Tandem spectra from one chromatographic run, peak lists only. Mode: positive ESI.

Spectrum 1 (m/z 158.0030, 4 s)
| m/z | rel. int. |
|---|---|
| 55.9349 | 5 |
| 78.9972 | 11 |
| 97.0076 | 39 |
| 106.9920 | 49 |
| 125.0026 | 100 |
| 128.9507 | 5 |
| 135.9454 | 3 |
| 146.9613 | 3 |

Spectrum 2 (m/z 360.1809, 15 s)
| m/z | rel. int. |
|---|---|
| 82.9450 | 20 |
| 85.0286 | 56 |
| 96.9219 | 37 |
| 98.9190 | 29 |
| 112.8958 | 100 |
| 114.8931 | 32 |
| 127.0387 | 22 |
| 134.0186 | 11 |
| 145.0496 | 48 |
| 149.9928 | 12 |
| 163.0605 | 11 |
| 165.9881 | 29 |
| 180.8944 | 25 |
| 191.0408 | 14 |
| 191.0767 | 73 |
| 192.0803 | 13 |
| 214.0063 | 27 |
| 219.0833 | 12 |
| 221.1010 | 22 |
| 239.1117 | 17 |
| 300.9394 | 43 |
| 302.9349 | 11 |

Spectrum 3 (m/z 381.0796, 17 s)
| m/z | rel. int. |
|---|---|
| 112.8958 | 66 |
| 114.8932 | 44 |
| 118.0860 | 6 |
| 140.0684 | 17 |
| 156.0424 | 12 |
| 160.0345 | 10 |
| 162.0505 | 30 |
| 165.9666 | 7 |
| 176.0086 | 7 |
| 176.0661 | 21 |
| 178.0242 | 75 |
| 193.9980 | 7 |
| 225.0134 | 6 |
| 225.9915 | 8 |
| 229.9811 | 18 |
| 242.0194 | 17 |
| 245.9541 | 15 |
| 269.0401 | 9 |
| 297.0918 | 30 |
| 313.0658 | 100 |
| 314.0690 | 8 |
| 381.0796 | 89 |

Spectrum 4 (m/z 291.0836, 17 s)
| m/z | rel. int. |
|---|---|
| 112.8958 | 1 |
| 118.0863 | 3 |
| 122.9245 | 28 |
| 140.0681 | 5 |
| 159.0278 | 16 |
| 165.9665 | 1 |
| 173.1401 | 1 |
| 175.0016 | 2 |
| 175.1187 | 1 |
| 176.0658 | 3 |
| 206.8863 | 1 |
| 207.0504 | 1 |
| 208.0137 | 5 |
| 223.0243 | 1 |
| 291.0836 | 100 |

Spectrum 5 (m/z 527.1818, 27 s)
| m/z | rel. int. |
|---|---|
| 120.0809 | 3 |
| 159.0504 | 10 |
| 171.0502 | 7 |
| 173.0661 | 3 |
| 177.0609 | 4 |
| 181.0349 | 3 |
| 185.0663 | 3 |
| 189.0608 | 5 |
| 199.0451 | 9 |
| 201.0608 | 7 |
| 203.0765 | 3 |
| 213.0608 | 5 |
| 215.0763 | 3 |
| 225.0612 | 7 |
| 243.0713 | 6 |
| 259.1027 | 4 |
| 283.1029 | 6 |
| 297.0906 | 2 |
| 301.1125 | 3 |
| 319.1240 | 10 |
| 361.1347 | 100 |
| 362.1372 | 12 |

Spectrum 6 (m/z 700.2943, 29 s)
| m/z | rel. int. |
|---|---|
| 120.0809 | 4 |
| 143.0704 | 9 |
| 159.0504 | 8 |
| 166.0865 | 3 |
| 171.0503 | 5 |
| 177.0609 | 3 |
| 189.0606 | 3 |
| 199.0455 | 7 |
| 201.0605 | 6 |
| 213.0610 | 4 |
| 225.0606 | 5 |
| 229.0919 | 3 |
| 243.0713 | 4 |
| 259.1024 | 13 |
| 283.1021 | 5 |
| 319.1239 | 14 |
| 361.1347 | 100 |
| 362.1369 | 14 |
| 421.1631 | 4 |
| 481.1889 | 88 |
| 482.1926 | 8 |
| 580.2462 | 4 |

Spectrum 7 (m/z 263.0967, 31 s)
| m/z | rel. int. |
|---|---|
| 84.0810 | 2 |
| 85.0135 | 2 |
| 86.0965 | 4 |
| 103.0241 | 11 |
| 121.0347 | 4 |
| 147.0503 | 26 |
| 158.1178 | 3 |
| 165.0610 | 10 |
| 173.0660 | 8 |
| 191.0766 | 30 |
| 192.0786 | 2 |
| 198.1319 | 3 |
| 205.0163 | 3 |
| 216.1233 | 2 |
| 217.0925 | 100 |
| 218.0944 | 9 |
| 235.1030 | 8 |
| 244.1562 | 3 |
| 263.0975 | 13 |

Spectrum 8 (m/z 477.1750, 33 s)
| m/z | rel. int. |
|---|---|
| 86.0966 | 2 |
| 97.0285 | 4 |
| 120.0808 | 2 |
| 128.0016 | 2 |
| 143.0705 | 3 |
| 146.0124 | 6 |
| 164.0232 | 7 |
| 200.0593 | 4 |
| 218.0703 | 16 |
| 228.0547 | 6 |
| 236.0808 | 3 |
| 258.0647 | 34 |
| 269.0383 | 2 |
| 276.0753 | 100 |
| 277.0785 | 5 |
| 294.0856 | 5 |
| 347.1127 | 6 |
| 388.1276 | 2 |
| 459.1654 | 8 |
| 477.1761 | 27 |

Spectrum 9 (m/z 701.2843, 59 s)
| m/z | rel. int. |
|---|---|
| 73.0184 | 4 |
| 154.0549 | 4 |
| 245.1222 | 4 |
| 267.9474 | 4 |
| 301.1233 | 20 |
| 339.7799 | 4 |
| 341.1204 | 4 |
| 364.7937 | 5 |
| 423.1463 | 19 |
| 516.4504 | 5 |
| 536.2587 | 4 |
| 641.2567 | 5 |
| 688.0389 | 4 |
| 701.2851 | 100 |

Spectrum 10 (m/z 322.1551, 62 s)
| m/z | rel. int. |
|---|---|
| 120.0791 | 2 |
| 164.0706 | 18 |
| 182.0811 | 14 |
| 263.1354 | 6 |
| 277.0951 | 2 |
| 303.1407 | 100 |
| 304.1441 | 30 |
| 305.1460 | 2 |
| 322.1524 | 21 |

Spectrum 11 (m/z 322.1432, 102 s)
| m/z | rel. int. |
|---|---|
| 70.0654 | 4 |
| 72.0810 | 3 |
| 84.0807 | 3 |
| 84.9597 | 2 |
| 86.0966 | 3 |
| 120.0807 | 3 |
| 130.0862 | 3 |
| 161.1073 | 2 |
| 178.0860 | 5 |
| 261.1304 | 4 |
| 262.1342 | 4 |
| 263.1359 | 17 |
| 264.1400 | 3 |
| 271.0973 | 3 |
| 277.0952 | 4 |
| 299.0905 | 9 |
| 303.1407 | 100 |
| 304.1412 | 25 |
| 305.1465 | 3 |
| 317.1016 | 2 |
| 322.1455 | 47 |

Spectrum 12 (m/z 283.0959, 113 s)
| m/z | rel. int. |
|---|---|
| 56.9652 | 3 |
| 84.9597 | 26 |
| 89.0597 | 31 |
| 102.9702 | 4 |
| 117.0546 | 4 |
| 133.0858 | 13 |
| 158.1175 | 2 |
| 177.1122 | 2 |
| 196.0641 | 12 |
| 214.0749 | 55 |
| 215.0780 | 2 |
| 232.0856 | 100 |
| 233.0891 | 3 |
| 242.0695 | 10 |
| 250.0958 | 18 |
| 260.0802 | 83 |
| 261.0840 | 4 |
| 278.0905 | 17 |

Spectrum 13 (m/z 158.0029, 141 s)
| m/z | rel. int. |
|---|---|
| 55.0547 | 3 |
| 55.9349 | 4 |
| 56.9653 | 4 |
| 69.0702 | 7 |
| 78.9972 | 8 |
| 83.0856 | 5 |
| 84.0808 | 2 |
| 86.0965 | 3 |
| 95.0855 | 4 |
| 97.0076 | 40 |
| 97.0648 | 19 |
| 97.1012 | 4 |
| 106.9920 | 42 |
| 112.1121 | 4 |
| 125.0025 | 100 |
| 128.9507 | 4 |
| 140.1068 | 2 |
| 141.0909 | 4 |
| 146.9612 | 3 |

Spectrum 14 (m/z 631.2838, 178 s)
| m/z | rel. int. |
|---|---|
| 56.9652 | 4 |
| 100.9908 | 4 |
| 145.0172 | 8 |
| 163.0278 | 29 |
| 181.0386 | 4 |
| 189.0433 | 27 |
| 207.0540 | 49 |
| 233.0697 | 88 |
| 251.0800 | 40 |
| 259.0852 | 9 |
| 277.0955 | 64 |
| 303.1112 | 11 |
| 321.1217 | 25 |
| 347.1379 | 10 |
| 365.1487 | 10 |
| 391.1641 | 8 |
| 409.1739 | 4 |
| 435.1902 | 4 |
| 497.2296 | 5 |
| 541.2544 | 8 |
| 585.2796 | 100 |
| 586.2828 | 13 |

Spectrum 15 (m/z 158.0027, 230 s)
| m/z | rel. int. |
|---|---|
| 78.9972 | 7 |
| 97.0076 | 40 |
| 97.0648 | 4 |
| 102.0913 | 2 |
| 106.9919 | 42 |
| 112.1120 | 2 |
| 125.0025 | 100 |

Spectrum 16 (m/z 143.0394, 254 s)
| m/z | rel. int. |
|---|---|
| 56.9652 | 9 |
| 70.0128 | 18 |
| 78.9973 | 2 |
| 79.0180 | 100 |
| 84.9597 | 36 |
| 88.0231 | 39 |
| 97.0075 | 11 |
| 102.0129 | 4 |
| 102.9701 | 8 |
| 120.0235 | 48 |
| 120.9806 | 3 |
| 138.0340 | 3 |

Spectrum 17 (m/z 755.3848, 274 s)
| m/z | rel. int. |
|---|---|
| 79.0544 | 3 |
| 81.0336 | 4 |
| 83.0494 | 2 |
| 97.0647 | 2 |
| 313.2158 | 4 |
| 314.2194 | 2 |
| 341.2485 | 3 |
| 342.2500 | 2 |
| 359.2216 | 9 |
| 360.2253 | 5 |
| 381.2046 | 6 |
| 397.1691 | 8 |
| 415.1794 | 38 |
| 416.1830 | 3 |
| 433.1900 | 100 |
| 434.1934 | 9 |
| 451.2014 | 2 |
| 576.2762 | 2 |
| 755.3829 | 10 |

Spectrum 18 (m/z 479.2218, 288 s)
| m/z | rel. int. |
|---|---|
| 89.0598 | 4 |
| 93.0698 | 2 |
| 397.1677 | 5 |
| 415.1793 | 32 |
| 416.1824 | 3 |
| 433.1899 | 100 |
| 434.1934 | 10 |
| 438.1955 | 2 |
| 451.1998 | 3 |
| 456.2046 | 2 |

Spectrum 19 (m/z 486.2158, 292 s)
| m/z | rel. int. |
|---|---|
| 84.9598 | 6 |
| 89.0596 | 2 |
| 95.0855 | 2 |
| 399.1822 | 2 |
| 417.1947 | 5 |
| 435.2052 | 17 |
| 445.1895 | 50 |
| 446.1928 | 5 |
| 453.2165 | 8 |
| 463.2001 | 100 |
| 464.2036 | 11 |

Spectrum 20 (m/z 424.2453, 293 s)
| m/z | rel. int. |
|---|---|
| 81.0700 | 4 |
| 95.0854 | 4 |
| 107.0854 | 4 |
| 119.0854 | 3 |
| 121.0648 | 3 |
| 121.1011 | 4 |
| 135.0804 | 5 |
| 145.1011 | 5 |
| 147.0805 | 4 |
| 157.1009 | 3 |
| 159.1169 | 5 |
| 173.0962 | 3 |
| 211.1481 | 4 |
| 229.1589 | 4 |
| 319.2057 | 4 |
| 335.2367 | 14 |
| 337.2158 | 8 |
| 353.2477 | 36 |
| 371.2582 | 100 |
| 372.2617 | 8 |
| 383.2193 | 38 |
| 384.2226 | 3 |

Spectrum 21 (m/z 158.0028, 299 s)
| m/z | rel. int. |
|---|---|
| 78.9972 | 8 |
| 97.0076 | 40 |
| 106.9919 | 44 |
| 125.0025 | 100 |

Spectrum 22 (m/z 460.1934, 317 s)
| m/z | rel. int. |
|---|---|
| 337.1116 | 3 |
| 355.1238 | 2 |
| 373.1355 | 23 |
| 374.1389 | 2 |
| 391.1463 | 100 |
| 392.1495 | 8 |
| 396.1517 | 5 |
| 409.1568 | 9 |
| 414.1622 | 14 |

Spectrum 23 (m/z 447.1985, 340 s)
| m/z | rel. int. |
|---|---|
| 81.0700 | 3 |
| 95.0855 | 3 |
| 107.0855 | 2 |
| 109.1013 | 2 |
| 121.1010 | 2 |
| 135.1171 | 2 |
| 249.1850 | 3 |
| 269.1890 | 2 |
| 306.2787 | 10 |
| 365.1431 | 8 |
| 383.1561 | 15 |
| 392.1615 | 5 |
| 392.6632 | 2 |
| 401.1671 | 88 |
| 402.1704 | 7 |
| 419.1775 | 100 |
| 420.1807 | 9 |
| 424.1842 | 2 |
| 437.1878 | 11 |
| 442.1929 | 4 |

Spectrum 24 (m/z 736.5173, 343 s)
| m/z | rel. int. |
|---|---|
| 81.0700 | 4 |
| 95.0855 | 4 |
| 107.0855 | 3 |
| 121.1011 | 3 |
| 135.1167 | 5 |
| 147.1166 | 4 |
| 149.1322 | 3 |
| 161.1324 | 4 |
| 175.1480 | 4 |
| 181.1222 | 3 |
| 189.1637 | 3 |
| 195.1376 | 5 |
| 215.1794 | 6 |
| 221.1538 | 4 |
| 229.1945 | 3 |
| 243.2106 | 4 |
| 247.1692 | 3 |
| 321.2572 | 5 |
| 339.2683 | 12 |
| 357.2789 | 100 |
| 358.2823 | 11 |
| 375.2898 | 5 |

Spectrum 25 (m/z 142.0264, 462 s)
| m/z | rel. int. |
|---|---|
| 56.9652 | 8 |
| 70.0128 | 16 |
| 79.0180 | 100 |
| 88.0232 | 57 |
| 97.0285 | 2 |
| 113.9637 | 3 |

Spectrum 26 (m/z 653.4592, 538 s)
| m/z | rel. int. |
|---|---|
| 83.0859 | 1 |
| 87.0442 | 41 |
| 88.0472 | 2 |
| 89.0598 | 3 |
| 95.0855 | 2 |
| 109.1013 | 2 |
| 133.0861 | 1 |
| 227.2009 | 3 |
| 228.2043 | 1 |
| 297.2776 | 1 |
| 311.2939 | 58 |
| 312.2976 | 22 |
| 314.0735 | 1 |
| 316.2366 | 1 |
| 379.6684 | 1 |
| 568.6523 | 1 |
| 653.4615 | 100 |

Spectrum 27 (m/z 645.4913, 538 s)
| m/z | rel. int. |
|---|---|
| 59.0497 | 5 |
| 67.0544 | 3 |
| 89.0595 | 3 |
| 334.9236 | 4 |
| 645.5000 | 100 |

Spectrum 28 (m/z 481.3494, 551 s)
| m/z | rel. int. |
|---|---|
| 124.9136 | 1 |
| 224.8024 | 1 |
| 227.2016 | 1 |
| 453.3243 | 1 |
| 481.3501 | 100 |

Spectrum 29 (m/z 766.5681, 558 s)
| m/z | rel. int. |
|---|---|
| 59.0495 | 20 |
| 64.0694 | 4 |
| 132.0762 | 4 |
| 171.1379 | 18 |
| 199.1697 | 8 |
| 227.2007 | 100 |
| 228.2042 | 5 |
| 283.2624 | 8 |
| 285.2058 | 25 |

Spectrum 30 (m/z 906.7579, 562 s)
| m/z | rel. int. |
|---|---|
| 57.0339 | 4 |
| 59.0496 | 38 |
| 69.0702 | 3 |
| 71.0858 | 3 |
| 81.8670 | 3 |
| 87.0443 | 3 |
| 89.0595 | 3 |
| 117.0907 | 5 |
| 172.8601 | 3 |
| 243.0426 | 3 |
| 283.2635 | 5 |
| 297.2784 | 100 |
| 298.2820 | 7 |
| 311.2936 | 91 |
| 312.2953 | 4 |
| 325.3102 | 4 |
| 497.1297 | 4 |

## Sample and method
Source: Homo sapiens
Instrument: Q Exactive
Study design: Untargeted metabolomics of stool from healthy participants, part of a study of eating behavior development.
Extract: ethanol-water (9:1)
Clinical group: healthy
Method: C18 RP-UHPLC, Q Exactive, positive mode
Material: stool
Title: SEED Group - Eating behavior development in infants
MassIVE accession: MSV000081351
